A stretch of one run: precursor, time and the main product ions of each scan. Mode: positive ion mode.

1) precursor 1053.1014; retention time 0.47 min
strong (>30%): 922.0052
medium (5-30%): 91.0537 132.1050 174.9972 198.0862 222.0403 923.0063 923.1052
weak (<5%): 220.0381

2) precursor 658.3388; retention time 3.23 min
strong (>30%): 101.0691 201.1251 231.0983 329.1814
medium (5-30%): 132.1085 165.1018 173.1270 228.1349 316.1653 330.1839 400.2519 428.2502 429.2526 459.9775

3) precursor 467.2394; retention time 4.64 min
strong (>30%): 245.1129
medium (5-30%): 244.0002 245.1567 246.1196 247.1187 280.1538 297.0988
weak (<5%): 102.8959 174.9980 204.9409 263.1283 273.1279 318.1335 343.0909

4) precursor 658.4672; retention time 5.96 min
strong (>30%): 244.2621
medium (5-30%): 111.0781 151.0247 226.2510 243.2930 245.2653 246.0417 373.9258 395.3073 408.8475 437.1978 543.1355 598.1470 637.0461

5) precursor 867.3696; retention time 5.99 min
strong (>30%): 453.1674
medium (5-30%): 189.1202 191.1211 437.1919 448.0967 454.1683 455.0838 455.1736 455.7074 600.8727 605.5400 638.7933 686.6492 694.9723

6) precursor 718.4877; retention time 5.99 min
strong (>30%): 304.2839
medium (5-30%): 184.0696 285.2445 305.2866 306.2873 437.1885 438.2478 575.5001 577.5106 646.1649
weak (<5%): 99.1221 175.1481 260.9152 265.2551

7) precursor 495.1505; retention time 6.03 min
strong (>30%): 437.1927 438.1986
medium (5-30%): 120.9423 132.0790 159.0763 161.0253 230.9065 233.0957 260.8994 262.0855 282.9194 293.1346 308.9543 439.1996

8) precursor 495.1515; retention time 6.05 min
strong (>30%): 437.1922
medium (5-30%): 97.0649 147.1150 161.0180 202.7731 220.9279 228.1212 282.9600 356.8699 360.8277 388.8685 407.1860 436.4052 438.1972

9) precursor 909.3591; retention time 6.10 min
strong (>30%): 437.1944 438.1959
medium (5-30%): 271.2854 338.3510 439.1942 489.1317 495.1514 496.1486 497.1447 498.1543 499.1588
weak (<5%): 391.6957 453.4024 490.1393

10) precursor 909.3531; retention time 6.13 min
strong (>30%): 437.1933
medium (5-30%): 438.1985 438.2435 439.2003 495.1548 496.1538 499.1622
weak (<5%): 97.1137 103.8764 360.1137 412.2633 491.1414 497.1547 498.1502

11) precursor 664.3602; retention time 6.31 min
strong (>30%): 664.3544
medium (5-30%): 162.0585 187.1434 226.2180 233.0560 254.9197 291.0245 314.8308 318.1374 348.1431 501.2606 501.3032 506.3114 543.3021

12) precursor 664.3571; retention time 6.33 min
strong (>30%): 317.2679 437.2001 501.3074 664.3593
medium (5-30%): 112.1197 141.0896 149.0232 248.1416 326.3124 343.1392 437.3141 502.3000 642.5317 649.2915

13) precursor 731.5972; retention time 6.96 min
strong (>30%): 184.0725
medium (5-30%): 86.0929 88.0816 96.9159 133.9820 175.1271 245.1352 268.1575 361.8925 371.1671 381.1758 592.5739 597.7922 617.5151

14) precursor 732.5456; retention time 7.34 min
strong (>30%): 184.0722
medium (5-30%): 86.0948 117.0951 125.0005 176.0649 177.1187 185.0986 203.1324 265.1613 301.1435 465.3570 591.5565 615.3139 732.5395

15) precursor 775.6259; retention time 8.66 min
strong (>30%): 184.0725
medium (5-30%): 86.0938 146.9789 153.1208 185.0764 202.1025 344.2414 352.8999 387.2898 487.2783 604.5383 633.5797 773.3581 775.6211

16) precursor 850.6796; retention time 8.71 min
strong (>30%): 184.0715 723.4923 782.5637 782.6454 794.6024 850.6741
medium (5-30%): 86.1078 146.9798 185.0842 204.0855 233.1807 356.9858 577.5104 783.5732

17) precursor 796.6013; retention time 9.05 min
strong (>30%): 184.0727
medium (5-30%): 101.0552 146.9827 168.1375 186.0655 216.0586 614.5549 651.5275 653.5449 659.6025 723.4819 736.5633 782.5660 794.5892

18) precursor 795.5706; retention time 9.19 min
strong (>30%): 146.9785 184.0738
medium (5-30%): 157.1143 184.0455 599.4983 606.5581 607.5582 614.5186 651.5339 652.5318 655.5585 680.4912 727.5599 738.5581

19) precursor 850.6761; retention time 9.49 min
strong (>30%): 184.0720 283.9989 577.5125 599.4960 723.4954 724.4940 782.5668 783.5624 792.6099 850.6740
medium (5-30%): 578.2515 784.5901 794.5954 795.6050

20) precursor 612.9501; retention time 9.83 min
strong (>30%): 63.0777 89.0639 103.0494 133.0838 134.0856 155.0083 159.1339 177.0871 215.1586 234.1712 337.1268 415.2504 464.3481 577.5200

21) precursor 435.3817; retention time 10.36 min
strong (>30%): 435.3820
medium (5-30%): 98.9817 125.0227 125.0538 153.0518 164.1124 198.1289 231.0031 253.1776 295.2211 309.2442 311.2786 321.2404 323.2531

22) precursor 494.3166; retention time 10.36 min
strong (>30%): 253.0407 309.1014 365.1639
medium (5-30%): 122.0158 132.0904 137.0109 200.0250 310.1071 325.8135 327.1281 334.8203 360.1777 366.1757 422.2644

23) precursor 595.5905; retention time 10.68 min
strong (>30%): 310.3069 327.3394
medium (5-30%): 191.0282 239.1533 269.8306 281.2938 282.2798 299.3085 309.3251 310.3540 311.3117 312.3303 328.3314 338.3476

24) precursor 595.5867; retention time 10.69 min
strong (>30%): 310.3083
medium (5-30%): 109.0989 123.0502 219.1025 294.8560 295.2692 306.2837 309.3236 311.3086 312.3249 327.3357 328.3475 330.2531 593.5089

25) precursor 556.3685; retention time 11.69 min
strong (>30%): 87.0429 115.0712 123.0811 145.0834 165.1175 185.1205 205.1094 256.2263 271.2592 327.2014 355.0731 481.2723 521.6892 554.4264

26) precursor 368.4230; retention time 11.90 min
strong (>30%): 368.4248
medium (5-30%): 107.0818 119.0848 133.1035 134.1018 147.1149 161.1238 161.1415 216.1143 235.0666 255.1360 267.1561 324.2477 324.3242

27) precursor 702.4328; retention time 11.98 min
strong (>30%): 645.3640 646.3674
medium (5-30%): 175.1295 184.0775 188.1181 223.0598 362.0321 397.3767 514.2799 521.4429 576.4782 582.3782 645.4479 647.3737

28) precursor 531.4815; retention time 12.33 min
strong (>30%): 531.4821
medium (5-30%): 87.0436 101.1111 133.0608 158.9658 179.0686 216.9212 218.1145 226.9472 234.9626 269.8723 271.2259 277.1773 372.1900

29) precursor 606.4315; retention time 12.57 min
strong (>30%): 355.0686
medium (5-30%): 86.0874 203.1238 221.0820 239.0911 263.1639 281.0456 286.3029 287.1815 299.0604 334.8492 356.0670 415.0460 418.9948

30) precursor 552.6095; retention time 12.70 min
strong (>30%): 296.2571 550.6267
medium (5-30%): 111.1201 184.0725 193.1411 268.2553 278.9379 282.3104 295.2759 297.1371 326.3019 550.3359 550.6763 552.6046

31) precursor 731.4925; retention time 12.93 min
strong (>30%): 184.0749 686.4380 687.4395
medium (5-30%): 101.0934 233.0231 261.1726 283.1839 456.3959 480.9760 591.5205 592.5314 688.4454 729.6476 731.5013

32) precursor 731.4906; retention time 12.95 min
strong (>30%): 686.4380 687.4399
medium (5-30%): 184.0724 685.4283 687.5342 688.4458
weak (<5%): 87.0454 142.9470 157.1142 227.1491 465.4002 557.8696 607.3738 727.4597

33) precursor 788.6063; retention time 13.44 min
strong (>30%): 184.0733
medium (5-30%): 95.0831 121.0493 121.0953 124.9982 161.1362 183.9913 185.0784 193.9954 497.1389 547.4337 605.5491 606.5421 628.5897

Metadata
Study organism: Homo sapiens
MS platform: maXis
Preparation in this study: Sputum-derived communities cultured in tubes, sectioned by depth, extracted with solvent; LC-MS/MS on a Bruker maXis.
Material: sputum culture section
Title: 3D WinCF Tubes
